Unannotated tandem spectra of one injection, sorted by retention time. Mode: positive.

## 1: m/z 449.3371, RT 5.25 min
59.063(89), 350.348(2), 370.263(7), 419.242(14), 449.339(100)

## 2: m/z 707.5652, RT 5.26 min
494.490(2), 500.484(2), 518.493(1), 524.503(14), 648.494(23), 707.568(100)

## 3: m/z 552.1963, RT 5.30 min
207.033(36), 209.015(5), 223.064(100), 225.043(21), 265.020(4), 266.998(8)
281.051(60), 297.081(5), 299.060(13), 313.113(19), 341.017(27), 355.070(42)
359.026(8), 371.102(28), 429.090(46), 445.119(86), 535.170(17), 552.195(36)

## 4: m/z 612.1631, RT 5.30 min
207.032(12), 223.063(26), 225.043(5), 265.022(3), 267.001(8), 281.051(100)
297.083(72), 299.062(29), 355.069(85), 371.101(5), 373.082(13), 400.990(5)
489.054(13), 505.089(17), 577.129(8), 595.138(32), 610.191(3), 612.164(83)

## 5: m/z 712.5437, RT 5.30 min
184.074(22), 262.254(1), 500.479(8), 518.489(6), 540.477(16), 540.505(2)
664.470(34), 695.519(1), 701.564(55), 712.542(100)

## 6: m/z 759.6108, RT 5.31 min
184.073(37), 701.560(100)

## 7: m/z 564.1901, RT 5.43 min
207.031(8), 223.066(12), 225.036(10), 267.001(16), 268.978(7), 281.052(27)
297.080(9), 299.062(6), 341.009(19), 355.069(75), 371.103(100), 371.136(6)
429.093(29), 445.115(7), 445.136(7), 533.931(10), 547.397(26), 564.196(59)

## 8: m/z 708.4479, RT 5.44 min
88.113(11), 184.074(4), 317.166(2), 488.487(6), 506.491(6), 525.513(1)
621.354(15), 632.341(2), 638.425(2), 649.479(1), 649.504(7), 678.994(2)
679.013(4), 690.389(2), 691.368(3), 704.513(2), 706.168(1), 708.451(100)

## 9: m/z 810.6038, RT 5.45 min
184.073(15), 310.311(1), 470.374(4), 625.521(6), 627.508(5), 669.467(1)
727.523(1), 750.509(1), 750.578(1), 751.472(1), 751.516(1), 792.589(34)
793.526(1), 793.571(3), 793.613(1), 810.594(100)

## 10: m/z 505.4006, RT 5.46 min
59.063(39), 59.078(6), 403.352(4), 445.355(7), 445.372(7), 463.380(28)
470.370(22), 488.385(7), 505.403(100)

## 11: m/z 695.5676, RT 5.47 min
482.492(1), 488.479(2), 506.479(1), 506.503(1), 512.502(12), 512.535(1)
580.540(13), 636.462(1), 636.501(19), 636.538(1), 695.566(100)

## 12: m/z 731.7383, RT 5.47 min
149.020(5), 150.028(2), 184.073(64), 185.076(16), 310.317(3), 331.333(4)
349.344(16), 366.373(100), 590.486(5), 672.465(5), 696.556(3), 713.532(3)
713.586(4), 731.741(48)

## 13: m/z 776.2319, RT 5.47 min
184.074(38), 185.076(6), 223.062(7), 266.998(5), 281.050(10), 297.081(7)
299.065(6), 341.017(13), 355.071(37), 371.101(38), 429.089(18), 445.121(21)
503.108(14), 519.147(6), 593.452(5), 717.443(8), 741.196(12), 776.232(100)

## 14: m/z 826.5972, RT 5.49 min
184.072(21), 643.469(15), 767.459(14), 808.583(100)

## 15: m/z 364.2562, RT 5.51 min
67.058(1), 79.057(2), 88.111(3), 104.105(4), 118.922(8), 137.056(3)
162.946(18), 162.955(3), 184.078(1), 229.141(4), 239.142(4), 240.027(7)
250.252(14), 347.313(3), 355.250(30), 364.259(100)

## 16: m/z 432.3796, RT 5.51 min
119.086(13), 135.085(10), 151.069(29), 165.093(25), 166.061(36), 167.073(100)
168.103(4), 180.111(4), 184.076(12), 221.123(13), 372.379(17), 397.379(12)
404.363(18), 414.359(24), 415.195(36), 415.272(18), 415.315(18), 415.352(6)

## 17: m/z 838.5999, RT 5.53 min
184.072(16), 431.347(6), 780.553(100), 807.521(4), 820.619(6), 820.651(2)
838.608(32)

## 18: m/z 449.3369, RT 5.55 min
59.063(100), 71.086(3), 83.087(2), 86.104(2), 141.162(4), 150.030(4)
165.092(7), 166.100(6), 308.191(4), 431.386(36)

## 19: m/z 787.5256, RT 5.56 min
184.073(11), 186.080(1), 397.290(1), 444.221(5), 502.337(1), 503.301(5)
598.482(2), 601.517(3), 646.494(6), 668.416(1), 668.431(2), 728.442(1)
729.578(2), 730.554(1), 765.243(1), 769.577(2), 770.525(2), 787.533(100)

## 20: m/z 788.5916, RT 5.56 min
184.074(16), 730.537(100), 788.585(37)

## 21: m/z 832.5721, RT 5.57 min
184.074(22), 262.054(6), 429.379(4), 632.429(4), 647.448(8), 676.440(5)
687.467(5), 687.491(7), 687.511(4), 730.556(3), 731.539(12), 773.510(5)
774.548(11), 774.565(4), 786.560(3), 814.623(3), 815.434(10), 832.576(100)

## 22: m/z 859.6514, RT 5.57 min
184.073(8), 413.266(64), 451.377(2), 452.376(2), 469.322(2), 469.357(13)
799.518(1), 837.511(1), 859.660(100)

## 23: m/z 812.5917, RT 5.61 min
184.073(21), 502.323(2), 627.515(2), 752.522(6), 754.539(100), 794.606(22)
812.602(72)

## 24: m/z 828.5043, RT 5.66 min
184.074(30), 185.076(3), 203.142(3), 219.176(9), 551.507(3), 600.304(3)
645.493(4), 709.405(2), 727.568(2), 768.488(7), 769.466(7), 809.586(3)
810.596(100)

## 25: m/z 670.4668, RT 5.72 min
105.071(10), 413.331(5), 533.385(8), 547.367(3), 653.439(100), 670.463(51)

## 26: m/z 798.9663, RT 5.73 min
124.997(7), 149.021(25), 167.033(5), 184.072(92), 185.078(7), 261.141(5)
261.152(5), 279.156(15), 391.285(100), 392.296(6), 496.341(9), 780.561(11)
781.583(17)

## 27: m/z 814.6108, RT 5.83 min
184.073(13), 756.553(100), 814.605(21)

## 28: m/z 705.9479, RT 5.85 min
86.098(2), 125.000(4), 184.074(100), 185.077(37), 186.078(16), 687.568(5)
703.317(3)

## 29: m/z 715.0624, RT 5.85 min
86.097(2), 146.984(3), 184.073(50), 185.071(3), 502.501(6), 503.496(7)
520.510(3), 521.509(7), 542.491(23), 543.502(11), 573.477(7), 666.484(33)
667.484(27), 685.529(11), 703.576(100), 704.575(70), 704.619(3), 715.062(77)

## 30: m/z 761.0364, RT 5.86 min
184.073(20), 185.077(1), 186.078(2), 187.080(1), 444.220(1), 478.322(2)
502.499(2), 520.515(4), 524.320(7), 597.489(3), 632.917(5), 682.422(2)
682.453(1), 686.252(2), 703.574(38), 731.505(2), 758.603(1), 761.037(100)

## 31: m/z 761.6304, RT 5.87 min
184.073(25), 703.574(100)

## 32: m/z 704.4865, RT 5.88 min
86.098(3), 125.000(7), 184.073(100), 185.076(46), 686.567(13), 702.319(7)

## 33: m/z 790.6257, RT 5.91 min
184.073(49), 185.076(5), 607.470(4), 649.511(5), 703.572(24), 731.460(4)
756.548(13), 757.554(13), 780.553(42), 781.553(40), 782.568(100), 783.572(40)
790.629(80)

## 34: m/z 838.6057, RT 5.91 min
184.074(10), 780.550(100), 838.608(28)

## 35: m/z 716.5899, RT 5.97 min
184.074(35), 252.270(5), 264.270(30), 272.259(2), 429.090(4), 506.500(5)
518.494(34), 520.506(5), 536.504(38), 554.523(3), 574.493(3), 575.496(20)
601.516(2), 698.559(100)

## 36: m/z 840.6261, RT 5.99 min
184.074(12), 782.568(100)

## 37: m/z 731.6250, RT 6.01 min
125.000(2), 184.074(100), 185.077(32), 186.078(13), 713.587(5), 729.250(3)

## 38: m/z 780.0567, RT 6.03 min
125.001(2), 184.073(100), 596.478(3), 750.056(3), 753.581(3), 754.536(3)
780.049(14)

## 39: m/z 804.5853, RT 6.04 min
146.982(7), 184.074(14), 599.503(16), 621.484(87), 745.475(100)

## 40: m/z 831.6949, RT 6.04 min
184.073(67), 185.077(6), 648.499(3), 732.566(3), 744.551(9), 771.491(5)
772.465(2), 772.497(6), 772.532(2), 814.550(3), 828.902(4), 828.995(2)
831.690(100)

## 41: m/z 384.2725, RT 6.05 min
81.071(2), 91.057(3), 104.107(1), 122.102(1), 149.028(1), 158.102(2)
162.947(15), 180.957(2), 184.072(4), 191.179(1), 222.021(3), 222.048(2)
240.028(3), 262.253(15), 264.278(3), 367.266(4), 375.268(22), 384.271(100)

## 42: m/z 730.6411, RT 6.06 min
125.000(3), 184.074(100), 185.076(22), 712.584(5)

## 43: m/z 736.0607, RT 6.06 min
184.074(100), 185.077(23), 186.078(30), 187.081(5), 520.511(5), 522.522(7)
528.509(8), 529.516(4), 552.531(15), 553.526(5), 676.532(21), 706.524(17)
707.027(9), 708.455(15), 732.512(4), 732.545(14), 732.570(9), 736.057(84)

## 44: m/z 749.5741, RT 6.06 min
184.075(6), 504.356(1), 528.514(3), 528.530(2), 529.518(7), 530.529(1)
546.534(4), 547.542(3), 548.511(1), 608.512(10), 709.449(1), 720.034(10)
735.573(3), 749.568(100)

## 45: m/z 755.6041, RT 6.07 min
125.001(1), 146.981(2), 184.073(32), 550.484(2), 550.504(2), 566.523(3)
571.464(2), 572.473(10), 599.495(1), 695.458(1), 696.467(14), 705.586(1)
737.584(1), 737.618(1), 753.065(1), 755.599(100)

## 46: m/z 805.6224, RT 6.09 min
125.001(1), 184.073(26), 478.337(1), 550.333(1), 600.507(1), 621.487(1)
622.490(4), 645.480(1), 746.483(4), 782.566(4), 783.590(1), 787.604(1)
803.020(1), 805.617(100)

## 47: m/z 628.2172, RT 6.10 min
223.065(15), 281.052(48), 282.052(21), 283.049(42), 297.087(24), 298.082(16)
299.080(23), 301.061(12), 355.071(13), 357.070(17), 371.097(10), 371.114(14)
373.101(16), 431.087(22), 447.117(20), 521.138(29), 611.196(9), 628.213(100)

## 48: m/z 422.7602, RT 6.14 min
86.098(4), 125.000(3), 163.015(3), 295.197(3), 367.196(100), 368.204(2)
387.334(3), 419.261(6), 422.765(27)

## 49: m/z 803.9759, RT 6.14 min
184.074(60), 185.077(6), 413.268(6), 745.477(4), 782.565(99), 783.570(100)
784.575(23)

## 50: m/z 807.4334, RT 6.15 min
86.098(3), 125.001(7), 184.074(100), 185.077(41), 496.339(2), 497.342(3)
624.506(2), 804.978(22)

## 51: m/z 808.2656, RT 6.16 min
125.000(4), 184.074(100), 185.077(31), 186.078(11), 805.978(9)

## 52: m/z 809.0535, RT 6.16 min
125.001(4), 184.074(100), 185.077(18), 186.079(6), 805.985(3)

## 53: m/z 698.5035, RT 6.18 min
119.086(20), 413.326(3), 547.398(5), 561.384(3), 681.470(100), 698.501(43)

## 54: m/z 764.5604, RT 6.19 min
184.074(17), 579.532(9), 623.503(38), 764.553(100)

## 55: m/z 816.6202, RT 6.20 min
184.073(31), 758.566(100), 782.567(35), 783.571(25)

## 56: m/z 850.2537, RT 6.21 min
223.063(3), 267.001(3), 281.054(8), 285.011(1), 297.083(4), 299.063(1)
341.018(8), 355.070(41), 359.029(2), 371.102(27), 429.088(17), 445.122(17)
503.110(6), 519.143(3), 577.132(2), 593.157(1), 815.216(14), 850.250(100)

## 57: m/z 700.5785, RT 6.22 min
252.269(3), 256.262(2), 264.269(40), 282.272(2), 490.505(3), 502.494(16)
504.520(4), 520.510(37), 538.515(9), 682.562(100), 700.580(32)

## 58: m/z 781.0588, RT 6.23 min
184.074(57), 185.077(9), 186.078(5), 496.339(2), 575.501(3), 597.485(7)
598.493(3), 721.479(9), 722.481(2), 758.568(46), 759.572(84), 760.573(100)
761.574(51), 762.580(11)

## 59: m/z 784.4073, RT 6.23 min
125.000(4), 184.073(100), 185.076(49), 186.077(21), 782.055(11)

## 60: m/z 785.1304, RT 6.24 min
125.000(4), 184.073(100), 185.076(31), 186.078(14), 782.058(2)

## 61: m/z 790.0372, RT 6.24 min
184.073(9), 478.329(8), 479.330(4), 502.325(7), 503.337(2), 526.326(5)
527.329(1), 575.502(3), 599.491(2), 649.524(3), 661.425(2), 661.925(3)
664.258(2), 759.576(2), 772.516(2), 782.568(3), 787.491(2), 790.043(100)

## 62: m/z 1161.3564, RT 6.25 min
184.073(7), 758.567(58), 759.573(8), 780.550(4), 781.554(3), 782.569(100)
783.570(10), 806.561(3)

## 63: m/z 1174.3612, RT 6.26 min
184.072(12), 758.567(92), 759.572(18), 760.577(3), 782.565(100), 783.573(39)
784.576(12), 806.560(4), 807.568(3), 808.582(60), 809.582(6), 832.580(16)
1174.356(3)

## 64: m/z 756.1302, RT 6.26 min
86.100(2), 184.072(100), 184.093(3), 185.076(7), 737.578(3)

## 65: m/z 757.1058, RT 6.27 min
86.099(2), 86.109(2), 124.996(4), 125.019(5), 184.074(100), 185.082(10)
664.266(8), 696.453(8)

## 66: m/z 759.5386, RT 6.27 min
86.098(5), 125.000(11), 184.074(100), 184.851(6), 184.864(4), 184.962(9)
185.076(42), 496.339(5), 497.343(7), 503.332(3), 576.505(4), 757.136(31)

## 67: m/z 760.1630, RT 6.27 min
86.098(3), 125.000(6), 184.073(100), 185.076(33), 186.078(7), 757.134(3)
758.133(3)

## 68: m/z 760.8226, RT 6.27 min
86.098(4), 125.001(9), 184.074(100), 184.962(2), 185.076(57), 186.078(38)
497.344(3), 498.347(3), 758.138(16)

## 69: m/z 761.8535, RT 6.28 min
125.000(4), 184.074(100), 185.077(56), 186.078(43), 187.082(6), 759.133(8)

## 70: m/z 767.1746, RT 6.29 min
184.073(20), 756.124(2), 758.567(100), 759.571(13)

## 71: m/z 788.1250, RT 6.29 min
124.998(5), 184.073(72), 185.075(20), 186.076(15), 187.082(3), 479.339(3)
758.568(100), 759.565(67), 760.550(3), 760.574(10), 782.565(95), 783.507(3)
783.570(70), 784.584(5)

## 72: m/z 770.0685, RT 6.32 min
184.073(5), 579.534(12), 580.537(100), 581.540(20), 752.550(5), 753.550(2)
758.569(8), 759.572(6), 770.059(3)

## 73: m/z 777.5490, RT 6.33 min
184.073(2), 443.255(1), 478.328(10), 490.295(1), 502.328(14), 521.309(1)
575.502(6), 576.503(1), 637.421(1), 649.421(4), 664.271(1), 737.442(2)
758.568(3), 759.569(2), 760.573(2), 761.457(1), 775.044(1), 777.540(100)

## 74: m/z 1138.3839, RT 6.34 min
184.073(10), 758.567(100), 759.571(94), 760.572(30)

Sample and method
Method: reversed phase LC-QTOF
Run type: pooled QC
Title: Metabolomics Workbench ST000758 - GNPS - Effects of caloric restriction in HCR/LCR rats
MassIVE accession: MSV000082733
